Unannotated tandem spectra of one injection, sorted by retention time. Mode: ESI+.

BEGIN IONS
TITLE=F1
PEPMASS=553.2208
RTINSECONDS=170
210.893 31
210.918 12
282.317 4
296.331 100
297.336 7
300.326 4
304.355 8
338.668 4
534.597 31
535.600 7
END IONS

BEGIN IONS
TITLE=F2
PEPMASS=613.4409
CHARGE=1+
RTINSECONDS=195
304.353 14
492.368 6
539.365 4
548.427 4
566.441 14
595.427 13
598.457 5
613.441 100
END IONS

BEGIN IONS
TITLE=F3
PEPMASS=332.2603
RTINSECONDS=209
88.076 2
108.961 2
113.076 3
114.072 100
132.083 26
139.120 2
149.098 2
150.093 50
212.816 3
212.842 12
227.199 7
270.244 4
302.299 2
304.337 2
314.250 22
332.263 2
END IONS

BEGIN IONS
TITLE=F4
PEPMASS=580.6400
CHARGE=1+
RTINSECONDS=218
51.061 2
304.347 11
311.911 2
336.063 2
559.520 2
562.632 3
580.640 100
END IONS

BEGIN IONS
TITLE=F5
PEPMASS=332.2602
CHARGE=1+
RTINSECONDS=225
113.076 2
114.072 100
132.083 22
150.093 52
183.175 2
212.845 7
227.200 11
270.242 6
314.250 24
END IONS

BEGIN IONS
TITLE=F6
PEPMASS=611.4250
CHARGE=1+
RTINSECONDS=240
54.960 3
304.335 13
354.141 3
360.422 3
474.943 3
479.103 3
490.349 4
499.297 5
510.726 3
564.422 20
611.424 100
END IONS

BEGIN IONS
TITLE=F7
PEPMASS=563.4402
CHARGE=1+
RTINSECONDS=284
50.964 3
57.079 4
151.891 3
210.766 48
293.802 3
304.362 7
424.302 13
516.438 4
563.440 100
END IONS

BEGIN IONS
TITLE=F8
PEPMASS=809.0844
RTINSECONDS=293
86.096 29
146.982 100
164.992 2
184.073 93
265.254 3
467.254 6
603.535 32
625.517 90
626.522 4
749.510 19
END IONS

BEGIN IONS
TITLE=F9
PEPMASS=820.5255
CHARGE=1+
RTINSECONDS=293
86.097 28
146.982 8
162.956 100
184.073 25
304.325 3
304.367 4
601.518 7
639.534 3
763.467 23
END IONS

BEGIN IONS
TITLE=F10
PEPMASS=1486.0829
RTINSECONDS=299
184.073 100
185.077 2
599.504 3
600.507 3
601.520 24
602.523 7
603.534 19
604.536 2
730.542 3
756.553 3
END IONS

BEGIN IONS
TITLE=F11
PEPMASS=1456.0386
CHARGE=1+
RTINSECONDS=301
164.009 6
184.073 3
210.888 9
263.236 4
573.488 9
574.489 4
575.504 78
576.507 7
577.517 9
597.488 20
598.492 14
599.504 100
600.505 6
601.516 6
END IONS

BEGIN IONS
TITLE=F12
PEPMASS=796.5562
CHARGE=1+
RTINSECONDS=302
86.096 9
162.956 14
184.073 100
210.966 10
210.991 3
304.343 5
737.452 2
END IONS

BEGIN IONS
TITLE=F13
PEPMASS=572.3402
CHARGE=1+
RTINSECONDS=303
59.008 5
133.101 28
147.080 100
197.098 11
304.347 6
379.193 8
END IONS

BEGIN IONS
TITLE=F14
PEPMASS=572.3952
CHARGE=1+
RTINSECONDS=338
66.193 4
66.198 4
66.833 4
88.112 100
98.724 5
107.459 5
204.675 5
210.720 60
216.605 4
258.803 4
304.362 15
END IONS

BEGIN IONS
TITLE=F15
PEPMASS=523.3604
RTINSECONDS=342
86.096 3
184.073 100
185.077 28
186.079 5
211.076 9
END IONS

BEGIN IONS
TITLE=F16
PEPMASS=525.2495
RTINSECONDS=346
104.107 84
105.110 26
106.111 4
131.155 4
184.073 100
185.077 23
186.078 5
210.037 4
304.346 5
434.741 4
464.246 4
507.362 17
522.114 4
525.250 42
END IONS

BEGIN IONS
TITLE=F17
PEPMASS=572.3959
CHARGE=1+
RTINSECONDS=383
82.965 2
88.112 100
103.019 2
134.955 3
304.354 11
END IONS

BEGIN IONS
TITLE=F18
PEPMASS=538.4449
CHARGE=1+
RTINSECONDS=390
183.997 3
304.341 5
426.316 14
491.442 6
538.445 100
END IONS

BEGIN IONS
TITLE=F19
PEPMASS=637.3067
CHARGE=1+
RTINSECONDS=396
337.024 3
393.085 13
469.115 3
525.180 50
581.243 100
637.304 8
END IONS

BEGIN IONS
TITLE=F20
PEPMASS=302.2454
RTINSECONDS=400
112.896 14
218.121 11
221.015 10
302.245 100
END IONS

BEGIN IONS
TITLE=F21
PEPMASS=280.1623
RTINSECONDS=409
57.070 4
69.070 3
81.070 4
83.086 3
95.086 5
97.102 3
100.076 2
109.101 4
123.117 4
137.133 2
149.024 100
149.133 3
150.027 99
161.133 2
163.149 2
165.164 2
211.234 3
211.260 4
245.226 8
263.237 13
END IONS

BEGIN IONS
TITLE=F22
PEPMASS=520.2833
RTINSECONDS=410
133.101 100
149.096 29
207.078 24
214.054 36
END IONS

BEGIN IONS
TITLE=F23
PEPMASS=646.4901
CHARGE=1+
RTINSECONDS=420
59.912 3
107.944 3
143.965 3
304.343 5
485.537 3
534.363 28
646.490 100
END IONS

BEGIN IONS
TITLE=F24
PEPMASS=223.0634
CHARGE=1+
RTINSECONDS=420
149.024 74
160.971 8
196.053 8
223.064 100
END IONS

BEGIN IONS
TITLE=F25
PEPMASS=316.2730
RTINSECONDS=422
74.060 100
112.896 14
124.999 2
156.138 3
251.716 9
252.274 3
271.729 9
294.003 3
304.352 3
316.272 16
END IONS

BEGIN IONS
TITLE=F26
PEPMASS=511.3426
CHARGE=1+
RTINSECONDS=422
57.070 11
112.896 7
127.910 5
218.212 5
255.244 10
256.264 100
309.073 6
425.268 28
END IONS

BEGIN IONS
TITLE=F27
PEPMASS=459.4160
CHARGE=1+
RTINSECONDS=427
74.096 100
215.140 2
347.141 14
403.203 44
END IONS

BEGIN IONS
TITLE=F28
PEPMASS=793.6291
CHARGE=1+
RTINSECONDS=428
71.906 3
81.019 50
94.027 14
136.074 3
150.089 3
164.104 5
183.800 3
192.136 4
206.151 6
220.168 5
221.175 77
222.183 6
248.163 6
249.169 4
250.178 100
266.173 32
284.030 3
304.076 3
304.330 3
333.125 3
362.302 5
406.293 7
533.629 3
739.818 3
END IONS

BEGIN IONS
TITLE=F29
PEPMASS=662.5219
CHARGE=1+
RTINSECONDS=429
193.864 3
210.920 37
274.936 3
288.944 3
304.332 4
304.365 6
395.928 3
508.403 10
550.394 10
615.520 4
662.522 100
END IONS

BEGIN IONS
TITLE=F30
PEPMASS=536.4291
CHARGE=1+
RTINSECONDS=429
52.906 3
67.944 3
101.075 3
210.850 26
210.875 11
228.936 3
233.218 3
304.333 9
352.073 3
424.304 5
489.425 4
536.429 100
END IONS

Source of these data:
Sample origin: Komagataella phaffii
Acquired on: Q Exactive HF
Study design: Lipidomics of the yeast Komagataella phaffii was used as a benchmark material to validate lipid class quantification. Six replicate data-dependent runs were acquired with two-dimensional HILIC and reverse-phase LC-MS/MS in positive ion mode. There are no experimental groups to compare.
Sample: method: 2D HILIC-RP LC-MS/MS, positive mode, Q Exactive HF, data-dependent; material: yeast cells lipid extract
Dataset: Komagataella phaffii lipids 2D RP HILIC
